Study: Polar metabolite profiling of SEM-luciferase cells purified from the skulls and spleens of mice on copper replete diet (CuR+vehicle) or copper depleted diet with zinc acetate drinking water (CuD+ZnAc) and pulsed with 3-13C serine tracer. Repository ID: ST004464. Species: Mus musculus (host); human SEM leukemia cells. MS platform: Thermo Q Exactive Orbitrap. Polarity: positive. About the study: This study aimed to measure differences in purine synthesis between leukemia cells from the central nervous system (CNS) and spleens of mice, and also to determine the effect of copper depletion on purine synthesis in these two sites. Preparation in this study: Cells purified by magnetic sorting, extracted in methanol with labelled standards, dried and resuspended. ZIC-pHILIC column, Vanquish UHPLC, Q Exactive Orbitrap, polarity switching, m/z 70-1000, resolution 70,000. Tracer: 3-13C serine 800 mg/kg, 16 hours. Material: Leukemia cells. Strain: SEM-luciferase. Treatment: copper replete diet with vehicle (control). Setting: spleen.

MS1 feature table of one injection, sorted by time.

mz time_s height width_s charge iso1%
199.040 556 1.5e5 13 - -
150.112 556 1.4e5 14 - -
205.080 557 4.4e5 14 - -
236.993 557 2.8e5 26 - -
400.284 557 2.4e5 170 - -
164.055 557 1.9e5 23 - -
156.080 557 1.8e5 33 - -
752.483 557 1.7e5 30 - -
222.109 557 1.7e5 14 - -
650.434 557 1.5e5 20 - -
172.071 557 1.3e5 13 - -
203.061 557 1.2e5 14 - -
347.009 558 6.2e5 14 - -
844.407 558 3.6e5 32 - -
335.044 558 3.1e5 24 - -
445.072 558 2.4e5 24 - -
213.014 558 1.8e5 14 - -
144.157 558 1.8e5 71 - -
758.537 558 1.7e5 36 - -
429.062 558 1.7e5 15 - -
136.021 558 1.7e5 18 - -
363.036 559 6.8e5 17 - -
114.066 559 4.3e5 16 - -
184.084 559 3.7e5 33 - -
156.986 559 2.8e5 24 - -
270.095 559 2.6e5 113 - -
380.080 559 2.1e5 32 - -
626.004 559 1.9e5 15 - -
813.653 559 1.8e5 21 - -
293.071 559 1.6e5 14 - -
101.115 559 1.3e5 11 - -
467.987 560 3.1e5 14 - -
97.028 560 2.7e5 20 - -
789.587 560 2.4e5 67 - -
493.001 560 2.2e5 22 - -
190.107 560 2.2e5 57 - -
189.086 560 2.0e5 17 - -
305.086 560 1.9e5 15 - -
424.341 560 1.7e5 28 - -
253.098 561 8.7e5 226 - -
